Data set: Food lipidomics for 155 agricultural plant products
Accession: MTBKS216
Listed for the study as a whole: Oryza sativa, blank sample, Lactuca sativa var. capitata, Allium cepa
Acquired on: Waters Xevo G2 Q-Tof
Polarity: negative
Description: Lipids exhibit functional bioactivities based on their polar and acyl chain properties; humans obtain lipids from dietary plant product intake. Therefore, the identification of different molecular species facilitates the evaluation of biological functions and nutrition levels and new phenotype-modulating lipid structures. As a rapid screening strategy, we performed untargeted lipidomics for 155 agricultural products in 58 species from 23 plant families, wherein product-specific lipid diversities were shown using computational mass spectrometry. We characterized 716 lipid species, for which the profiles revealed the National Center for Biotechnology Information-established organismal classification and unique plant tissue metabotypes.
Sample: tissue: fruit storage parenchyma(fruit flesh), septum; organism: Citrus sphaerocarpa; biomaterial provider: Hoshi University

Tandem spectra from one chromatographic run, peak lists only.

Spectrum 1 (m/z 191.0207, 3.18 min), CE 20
106.897 100

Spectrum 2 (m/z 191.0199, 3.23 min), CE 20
111.013 100

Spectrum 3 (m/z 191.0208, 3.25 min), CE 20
111.008 100

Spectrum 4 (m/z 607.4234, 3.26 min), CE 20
117.805 90
129.920 90
404.913 100

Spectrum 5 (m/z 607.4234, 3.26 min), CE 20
290.964 38
303.978 52
368.787 62
470.171 100
514.091 97

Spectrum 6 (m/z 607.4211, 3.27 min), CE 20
111.005 83
498.412 100
601.399 61

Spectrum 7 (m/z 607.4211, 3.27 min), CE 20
588.460 100

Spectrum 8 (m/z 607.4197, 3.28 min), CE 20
126.450 14
191.021 100
428.833 26

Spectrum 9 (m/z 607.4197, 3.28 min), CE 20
438.998 100

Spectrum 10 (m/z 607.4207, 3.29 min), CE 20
171.005 25
210.038 32
336.866 22
501.380 26
544.187 100

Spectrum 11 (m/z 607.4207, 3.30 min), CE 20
175.204 86
182.790 100
229.014 86
336.857 86
394.756 95

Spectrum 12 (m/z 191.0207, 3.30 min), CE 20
164.030 100

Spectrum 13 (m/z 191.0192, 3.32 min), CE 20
164.036 100

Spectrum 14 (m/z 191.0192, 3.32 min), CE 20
191.015 100

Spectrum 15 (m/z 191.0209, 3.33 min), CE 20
144.844 100

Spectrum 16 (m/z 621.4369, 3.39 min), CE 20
101.027 100

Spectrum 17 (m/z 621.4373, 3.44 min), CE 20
317.840 100

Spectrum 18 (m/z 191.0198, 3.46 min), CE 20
183.303 100

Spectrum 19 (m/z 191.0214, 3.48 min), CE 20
111.005 100

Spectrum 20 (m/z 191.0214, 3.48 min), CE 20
111.006 100

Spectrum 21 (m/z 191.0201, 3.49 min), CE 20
111.008 100

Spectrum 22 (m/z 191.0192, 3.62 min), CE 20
101.923 59
112.013 52
112.354 43
118.748 55
119.814 100
178.615 45

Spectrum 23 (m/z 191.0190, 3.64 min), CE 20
139.645 100
140.021 92
162.099 54

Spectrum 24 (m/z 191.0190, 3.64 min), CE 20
100.205 100
109.991 37
135.735 33

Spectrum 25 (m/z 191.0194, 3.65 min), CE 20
100.423 93
106.777 44
111.007 100
113.584 49
160.795 44

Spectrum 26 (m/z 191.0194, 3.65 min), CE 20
110.045 74
111.000 100
126.757 100
135.640 78
142.480 78

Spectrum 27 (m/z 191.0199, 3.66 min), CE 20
102.680 100
111.009 15
167.019 10

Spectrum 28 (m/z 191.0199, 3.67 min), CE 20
130.993 100

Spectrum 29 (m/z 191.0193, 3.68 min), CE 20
111.006 100

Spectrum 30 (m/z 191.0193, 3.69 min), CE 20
111.010 100

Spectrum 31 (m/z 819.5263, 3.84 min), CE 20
277.193 6
277.225 56
278.219 12
515.305 7
538.290 8
563.276 5
819.518 100

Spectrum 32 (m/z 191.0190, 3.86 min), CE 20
170.617 67
177.358 100

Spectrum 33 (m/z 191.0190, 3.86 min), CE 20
137.623 61
167.046 100

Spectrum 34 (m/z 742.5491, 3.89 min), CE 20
101.022 37
119.030 30
179.049 12
253.221 100
254.247 12
261.223 18
279.232 79
280.242 11
281.239 13
404.055 30
534.478 13
535.482 26
696.540 95
740.524 15

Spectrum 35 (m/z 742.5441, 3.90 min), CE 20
152.997 15
253.210 55
253.229 28
254.219 41
279.239 100
280.226 81
280.246 20
281.234 30
478.277 22
504.491 17
509.278 13
534.484 21
535.486 24
696.551 26

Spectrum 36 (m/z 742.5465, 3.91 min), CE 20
152.994 23
161.046 18
253.203 18
254.216 37
256.230 9
278.216 14
279.235 52
280.249 100
281.248 40
504.308 9
509.284 15
696.548 65
697.562 16
698.551 9

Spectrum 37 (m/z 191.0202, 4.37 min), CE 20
99.927 100

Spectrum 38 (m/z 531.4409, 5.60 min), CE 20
126.026 1
327.090 1
427.967 1
445.451 4
447.431 6
448.446 2
448.872 2
487.451 25
487.924 1
488.463 11
489.439 2
513.349 1
513.473 1
531.437 100

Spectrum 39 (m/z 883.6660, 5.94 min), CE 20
101.022 28
191.016 22
318.716 25
445.779 24
789.650 25
791.385 23
794.691 41
797.586 25
797.636 23
802.727 84
850.596 33
857.661 24
880.561 31
883.669 100

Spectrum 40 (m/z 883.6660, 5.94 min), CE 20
220.114 15
279.235 34
379.405 17
446.193 38
480.443 18
481.441 35
517.379 28
798.605 19
883.657 100

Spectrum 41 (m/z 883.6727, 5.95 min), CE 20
109.040 25
119.036 20
143.048 23
243.257 24
279.231 56
280.250 21
281.996 32
480.457 100
536.394 24
796.612 39
818.875 27
867.365 23
870.029 94
883.666 82

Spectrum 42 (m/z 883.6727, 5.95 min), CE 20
119.036 50
149.047 100
280.247 38
381.363 38
420.950 36
469.451 56
480.431 44
883.678 84

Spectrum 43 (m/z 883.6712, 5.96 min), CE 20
101.016 6
111.006 6
152.996 15
191.015 32
210.077 5
381.369 6
480.461 10
698.156 33
800.473 8
801.628 6
822.406 5
883.662 100

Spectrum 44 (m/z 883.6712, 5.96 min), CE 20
143.034 52
152.998 50
173.021 70
279.223 55
326.713 45
382.386 75
480.421 50
481.428 60
500.676 100
507.351 70
517.378 45
535.384 52
856.267 65
883.661 83

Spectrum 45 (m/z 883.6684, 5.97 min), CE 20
280.240 10
325.270 11
480.453 13
480.482 18
521.993 24
645.454 20
796.583 15
883.673 100

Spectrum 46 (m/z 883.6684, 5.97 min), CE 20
152.990 34
179.056 42
191.013 18
278.229 23
279.250 19
280.243 35
343.286 58
381.372 89
383.180 22
480.431 25
488.001 100
535.400 28
798.626 18
883.672 96

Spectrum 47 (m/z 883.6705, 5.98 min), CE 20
111.004 52
191.019 46
381.384 30
480.449 74
480.484 88
517.358 57
526.322 35
529.138 67
530.277 42
559.127 100
595.630 48
797.629 39
868.334 96
874.670 48

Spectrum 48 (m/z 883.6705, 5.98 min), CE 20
132.036 27
191.014 83
267.236 100
381.391 38
392.255 32
480.450 85
518.199 30
869.410 38
883.669 35

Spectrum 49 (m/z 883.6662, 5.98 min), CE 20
101.024 41
119.030 20
209.867 16
381.370 23
463.346 17
480.430 41
535.362 24
797.629 100
798.635 14
883.656 93

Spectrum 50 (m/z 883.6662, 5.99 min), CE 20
261.063 26
279.226 24
415.228 31
430.017 32
480.457 25
512.074 37
518.206 100
722.690 23
826.676 22

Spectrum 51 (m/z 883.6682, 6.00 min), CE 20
119.040 4
153.003 8
279.237 12
382.392 14
425.391 14
480.437 100
564.421 5
583.142 5
723.681 4
797.605 15
883.664 31

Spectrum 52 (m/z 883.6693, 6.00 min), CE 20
101.022 18
101.030 23
119.031 25
137.830 12
194.250 15
353.213 24
381.386 41
382.397 12
425.392 15
480.465 15
517.365 17
797.627 17
883.668 100

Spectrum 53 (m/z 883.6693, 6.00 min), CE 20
119.035 35
143.036 40
153.000 43
279.230 35
295.256 45
379.390 40
451.374 68
501.326 100
517.384 42
704.666 40
789.301 47
798.630 38
822.533 35
867.435 40

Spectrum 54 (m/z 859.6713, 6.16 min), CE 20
129.137 27
614.870 22
618.904 36
662.568 34
859.671 100

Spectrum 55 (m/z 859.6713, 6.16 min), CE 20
255.239 26
337.776 24
537.139 25
822.170 41
859.672 100

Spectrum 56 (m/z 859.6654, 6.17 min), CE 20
224.025 16
255.238 14
255.258 12
321.122 11
577.747 29
636.049 17
716.228 11
832.515 13
834.570 12
837.695 13
849.644 100

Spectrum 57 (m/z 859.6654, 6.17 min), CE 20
291.060 38
382.363 100
822.338 79
859.657 94

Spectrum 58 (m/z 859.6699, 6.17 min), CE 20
115.051 47
178.845 40
255.226 100
320.953 36
695.386 38

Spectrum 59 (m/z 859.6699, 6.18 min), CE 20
182.020 67
191.016 56
238.787 58
256.247 70
333.760 88
524.160 44
837.041 100

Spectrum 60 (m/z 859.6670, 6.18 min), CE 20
230.837 11
353.329 6
725.544 5
823.369 12
841.891 8
859.670 100

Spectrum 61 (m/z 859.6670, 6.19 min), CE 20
101.908 100
766.546 34
770.563 36
859.680 74

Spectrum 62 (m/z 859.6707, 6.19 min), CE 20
114.988 100
133.152 42
143.861 62
219.030 67
265.807 53

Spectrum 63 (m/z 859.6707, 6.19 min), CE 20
228.935 19
255.236 17
256.227 100
325.045 23
417.249 41

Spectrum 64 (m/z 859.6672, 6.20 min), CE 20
256.018 34
376.092 5
585.551 4
815.351 4
849.604 5
849.680 4
850.260 4
859.665 100

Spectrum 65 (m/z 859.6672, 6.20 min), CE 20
859.650 72
859.706 100

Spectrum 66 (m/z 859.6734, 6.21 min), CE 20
136.057 69
450.063 100
610.893 30

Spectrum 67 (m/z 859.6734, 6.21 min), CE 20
178.848 50
255.229 100
279.224 43
525.140 61
839.871 41
857.762 63

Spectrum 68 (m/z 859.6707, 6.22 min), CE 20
109.001 17
121.039 29
428.063 26
548.123 18
849.671 46
851.625 22
859.679 100

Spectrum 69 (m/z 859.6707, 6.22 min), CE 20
388.316 36
859.663 100

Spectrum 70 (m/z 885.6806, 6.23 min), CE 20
150.887 8
218.980 8
225.997 10
281.245 7
368.362 9
381.042 7
381.379 10
382.382 8
616.713 11
885.685 100

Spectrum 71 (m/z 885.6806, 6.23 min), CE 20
152.995 100
228.932 53
281.246 82
595.305 32

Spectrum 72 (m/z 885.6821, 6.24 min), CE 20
107.039 12
111.004 10
152.992 18
161.038 9
191.010 18
281.256 15
314.081 29
382.383 11
526.815 19
549.166 19
684.465 9
859.675 54
875.678 15
885.671 100

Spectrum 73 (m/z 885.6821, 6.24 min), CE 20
134.901 56
224.740 53
297.261 68
382.355 79
536.374 100

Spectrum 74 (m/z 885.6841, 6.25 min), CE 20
119.925 13
155.910 8
191.016 13
324.668 9
338.311 10
382.398 10
419.992 8
575.428 11
578.400 10
885.684 100

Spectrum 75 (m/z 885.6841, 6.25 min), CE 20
258.207 64
281.247 33
554.526 41
885.690 100

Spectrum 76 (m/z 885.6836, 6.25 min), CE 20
180.854 15
281.238 9
557.252 7
669.673 29
753.387 12
771.370 7
802.535 6
821.717 9
860.653 15
875.654 8
885.695 100

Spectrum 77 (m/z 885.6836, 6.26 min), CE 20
430.954 91
648.417 100

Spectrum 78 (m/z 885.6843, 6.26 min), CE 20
125.020 7
381.375 8
839.709 8
883.731 8
885.685 100

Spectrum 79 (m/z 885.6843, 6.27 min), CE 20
283.272 100
471.274 42
518.386 84

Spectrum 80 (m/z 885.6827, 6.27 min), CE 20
170.053 21
281.255 41
382.378 18
417.236 14
423.443 8
859.675 15
877.642 11
883.697 11
885.688 100

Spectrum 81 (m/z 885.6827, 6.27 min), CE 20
101.025 70
210.844 85
265.768 93
382.368 100
393.362 85
542.739 67
883.770 74

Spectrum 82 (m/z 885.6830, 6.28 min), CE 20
215.093 30
283.288 67
382.395 18
631.041 40
885.690 100

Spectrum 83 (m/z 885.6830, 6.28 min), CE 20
111.009 100
368.360 38
381.348 29
381.397 39
767.399 33
798.600 43

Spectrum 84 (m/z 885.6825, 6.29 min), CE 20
191.022 40
224.789 42
324.707 50
335.274 54
342.038 40
426.363 38
798.615 42
826.612 48
841.631 67
875.685 54
877.626 81
877.683 56
880.643 100

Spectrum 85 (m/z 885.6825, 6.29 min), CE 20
142.172 38
220.844 27
281.256 27
409.256 30
750.327 28
885.675 100

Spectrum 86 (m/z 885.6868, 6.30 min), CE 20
171.801 23
281.241 100
310.005 28
326.710 24
788.605 50
883.750 32

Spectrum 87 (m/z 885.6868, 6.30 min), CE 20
236.078 47
281.231 49
281.252 49
381.366 60
385.464 60
517.403 100

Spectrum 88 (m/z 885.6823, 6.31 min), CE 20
111.004 100
137.000 81
581.344 59
607.101 54
796.391 51
860.639 49
875.645 54

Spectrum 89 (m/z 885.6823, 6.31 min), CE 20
133.016 57
226.937 100
326.903 27
885.680 62

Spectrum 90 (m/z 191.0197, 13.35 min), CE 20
111.003 100
